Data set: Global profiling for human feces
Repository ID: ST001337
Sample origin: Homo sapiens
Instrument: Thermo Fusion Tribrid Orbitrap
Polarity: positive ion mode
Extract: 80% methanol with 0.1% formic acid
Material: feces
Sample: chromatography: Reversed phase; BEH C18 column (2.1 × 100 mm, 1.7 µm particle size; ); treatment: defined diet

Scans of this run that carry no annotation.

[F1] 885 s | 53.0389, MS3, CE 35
idx,M/Z,rel_int
1,50.322,90
2,51.179,100

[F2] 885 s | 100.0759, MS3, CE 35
idx,M/Z,rel_int
1,56.050,47
2,100.076,100

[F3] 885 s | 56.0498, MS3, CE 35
idx,M/Z,rel_int
1,50.280,43
2,56.050,100

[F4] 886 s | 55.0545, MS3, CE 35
idx,M/Z,rel_int
1,50.726,100
2,50.768,76
3,50.775,97
4,52.347,87
5,53.123,79

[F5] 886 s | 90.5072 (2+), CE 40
idx,M/Z,rel_int
1,56.965,35
2,57.935,100
3,64.792,11
4,72.081,65
5,74.938,14
6,83.777,11
7,85.521,17
8,93.492,12
9,97.010,25
10,97.029,14
11,106.015,15
12,108.517,15
13,115.964,86
14,116.972,60
15,119.758,12
16,133.975,35
17,151.663,12
18,167.329,13
19,178.285,25

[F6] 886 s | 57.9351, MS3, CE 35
idx,M/Z,rel_int
1,52.411,100
2,52.508,79
3,52.537,80
4,54.129,78
5,54.778,88
6,55.393,91
7,55.836,87

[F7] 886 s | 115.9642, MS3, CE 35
idx,M/Z,rel_int
1,50.387,75
2,53.018,80
3,54.749,75
4,54.908,64
5,55.659,69
6,55.961,66
7,58.516,70
8,62.027,79
9,63.866,84
10,64.282,70
11,67.782,71
12,68.267,80
13,74.937,100
14,79.188,72
15,89.167,80
16,90.017,76
17,91.338,77
18,94.918,72
19,95.210,75
20,104.349,79
21,107.395,86
22,110.436,87
23,113.512,80
24,113.960,85

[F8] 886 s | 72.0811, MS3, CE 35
idx,M/Z,rel_int
1,51.634,67
2,53.622,64
3,53.950,62
4,54.417,64
5,57.143,66
6,58.049,71
7,58.420,61
8,62.499,64
9,63.954,100
10,69.252,59
11,70.361,68

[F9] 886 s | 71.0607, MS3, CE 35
idx,M/Z,rel_int
1,61.593,38
2,71.061,100

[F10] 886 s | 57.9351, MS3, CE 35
idx,M/Z,rel_int
1,51.076,40
2,55.324,44
3,56.366,34
4,57.935,100

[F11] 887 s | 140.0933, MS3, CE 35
idx,M/Z,rel_int
1,71.060,100
2,96.197,67
3,140.095,70

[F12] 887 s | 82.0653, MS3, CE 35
idx,M/Z,rel_int
1,50.525,100
2,51.394,67
3,52.703,70
4,54.929,99
5,55.055,77
6,55.900,69
7,56.851,82
8,56.990,85
9,59.295,69
10,59.612,78
11,64.926,74
12,65.622,70
13,73.352,85
14,75.853,87
15,77.605,70
16,77.901,72
17,79.057,74
18,80.212,79

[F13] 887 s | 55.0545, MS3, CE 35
idx,M/Z,rel_int
1,54.394,100
2,54.515,98

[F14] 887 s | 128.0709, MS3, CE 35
idx,M/Z,rel_int
1,83.258,80
2,89.233,100

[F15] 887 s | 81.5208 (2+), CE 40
idx,M/Z,rel_int
1,53.039,16
2,54.034,6
3,56.965,100
4,58.361,6
5,58.505,41
6,67.510,19

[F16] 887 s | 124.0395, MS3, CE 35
idx,M/Z,rel_int
1,56.942,9
2,58.662,9
3,67.130,8
4,78.034,23
5,80.050,43
6,96.045,11
7,97.138,8
8,124.039,100

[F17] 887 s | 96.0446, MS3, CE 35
idx,M/Z,rel_int
1,68.050,8
2,78.034,21
3,96.045,100

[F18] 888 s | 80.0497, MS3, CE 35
idx,M/Z,rel_int
1,53.039,22
2,80.050,100

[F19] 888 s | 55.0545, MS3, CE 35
idx,M/Z,rel_int
1,50.253,86
2,51.315,90
3,51.467,84
4,52.474,95
5,52.737,100
6,52.784,88

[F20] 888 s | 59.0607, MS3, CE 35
idx,M/Z,rel_int
1,51.484,80
2,52.298,71
3,53.390,100
4,54.512,78

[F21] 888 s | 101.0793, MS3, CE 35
idx,M/Z,rel_int
1,50.554,71
2,56.456,80
3,56.634,83
4,57.091,76
5,57.329,80
6,57.681,83
7,58.270,78
8,58.431,100
9,61.806,71
10,69.448,71
11,70.221,82
12,71.370,82
13,72.572,76
14,79.990,80
15,87.330,71
16,95.581,84
17,97.114,75

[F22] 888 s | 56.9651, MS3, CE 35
idx,M/Z,rel_int
1,50.577,81
2,50.756,88
3,51.191,100
4,52.788,82
5,53.811,82
6,56.965,96

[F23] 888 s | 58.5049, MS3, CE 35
idx,M/Z,rel_int
1,50.264,82
2,50.612,100
3,53.129,77
4,53.364,77
5,54.406,69

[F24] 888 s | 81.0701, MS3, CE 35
idx,M/Z,rel_int
1,50.821,71
2,55.997,77
3,57.598,68
4,61.505,83
5,63.073,63
6,63.342,67
7,64.389,78
8,67.632,100
9,67.923,81
10,68.022,76
11,72.465,72
12,77.520,69
13,78.756,75

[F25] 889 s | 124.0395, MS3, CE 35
idx,M/Z,rel_int
1,66.431,10
2,78.034,25
3,80.050,47
4,83.061,10
5,96.045,11
6,124.039,100

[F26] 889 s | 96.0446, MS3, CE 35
idx,M/Z,rel_int
1,78.034,13
2,96.045,100

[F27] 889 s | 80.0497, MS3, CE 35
idx,M/Z,rel_int
1,53.039,20
2,80.050,100

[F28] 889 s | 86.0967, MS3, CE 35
idx,M/Z,rel_int
1,51.316,83
2,52.831,77
3,53.346,84
4,55.501,85
5,56.016,85
6,56.227,85
7,56.354,87
8,59.066,86
9,63.840,76
10,64.075,100
11,66.448,75
12,66.526,76
13,67.225,71
14,67.452,86
15,67.934,77
16,75.447,74
17,76.575,75
18,79.260,79
19,81.192,85

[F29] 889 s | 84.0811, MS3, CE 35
idx,M/Z,rel_int
1,50.991,68
2,54.275,91
3,54.651,79
4,55.063,100
5,55.497,73
6,59.787,75
7,59.885,73
8,60.917,67
9,62.694,79
10,62.922,77
11,66.398,76
12,68.189,86
13,68.499,88
14,75.289,78
15,77.174,77
16,77.747,86
17,79.050,68
18,79.559,82
19,82.171,84

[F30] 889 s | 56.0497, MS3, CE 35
idx,M/Z,rel_int
1,50.402,96
2,51.235,92
3,52.346,100
4,52.866,83
5,53.896,82
6,54.187,83
7,54.415,83

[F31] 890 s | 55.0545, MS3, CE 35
idx,M/Z,rel_int
1,51.596,90
2,51.918,86
3,53.136,100

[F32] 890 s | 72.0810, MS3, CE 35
idx,M/Z,rel_int
1,54.032,18
2,55.055,24
3,56.049,17
4,57.058,39
5,72.081,100

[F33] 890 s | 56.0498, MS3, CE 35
idx,M/Z,rel_int
1,51.445,41
2,51.800,42
3,53.724,41
4,53.896,47
5,56.050,100

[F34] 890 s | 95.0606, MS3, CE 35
idx,M/Z,rel_int
1,54.034,33
2,68.050,23
3,74.847,11
4,95.060,100

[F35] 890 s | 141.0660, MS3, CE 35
idx,M/Z,rel_int
1,58.432,52
2,95.061,62
3,141.066,100

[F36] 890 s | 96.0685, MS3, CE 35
idx,M/Z,rel_int
1,51.976,37
2,54.034,57
3,68.050,100
4,80.058,47

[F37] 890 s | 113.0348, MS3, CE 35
idx,M/Z,rel_int
1,52.334,60
2,54.696,74
3,60.663,69
4,62.358,78
5,62.987,75
6,63.228,75
7,71.773,74
8,79.372,73
9,80.911,69
10,81.019,67
11,88.779,73
12,95.130,84
13,99.671,100
14,103.061,68
15,104.353,75
16,107.510,71

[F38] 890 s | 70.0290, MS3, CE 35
idx,M/Z,rel_int
1,51.802,90
2,52.765,93
3,54.780,100
4,55.376,94
5,56.568,99
6,57.657,98
7,59.295,97
8,65.593,89
9,67.213,89

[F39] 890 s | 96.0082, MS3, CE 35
idx,M/Z,rel_int
1,54.798,99
2,61.741,100
3,62.202,99

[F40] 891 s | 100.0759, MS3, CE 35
idx,M/Z,rel_int
1,55.054,15
2,56.050,41
3,100.075,100

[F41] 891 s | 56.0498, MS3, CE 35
idx,M/Z,rel_int
1,56.050,100

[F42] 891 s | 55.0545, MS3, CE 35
idx,M/Z,rel_int
1,50.722,100
2,51.805,96

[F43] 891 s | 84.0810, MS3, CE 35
idx,M/Z,rel_int
1,55.055,7
2,56.050,64
3,67.054,5
4,69.058,5
5,82.066,4
6,84.081,100

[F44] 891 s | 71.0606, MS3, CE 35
idx,M/Z,rel_int
1,55.030,54
2,71.061,100

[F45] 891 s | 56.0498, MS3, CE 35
idx,M/Z,rel_int
1,50.043,95
2,51.322,92
3,53.070,91
4,53.230,100
5,53.892,83

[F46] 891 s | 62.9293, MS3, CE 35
idx,M/Z,rel_int
1,59.383,41
2,62.929,100

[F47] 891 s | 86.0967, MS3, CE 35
idx,M/Z,rel_int
1,71.332,41
2,86.097,100

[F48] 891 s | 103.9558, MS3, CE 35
idx,M/Z,rel_int
1,59.590,78
2,62.758,84
3,62.929,100
4,63.408,74

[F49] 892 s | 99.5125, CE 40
idx,M/Z,rel_int
1,98.400,59
2,98.985,58
3,99.056,100

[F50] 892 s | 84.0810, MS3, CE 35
idx,M/Z,rel_int
1,55.054,6
2,56.050,60
3,67.054,5
4,76.064,4
5,84.081,100

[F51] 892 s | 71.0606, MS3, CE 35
idx,M/Z,rel_int
1,56.037,49
2,71.061,100
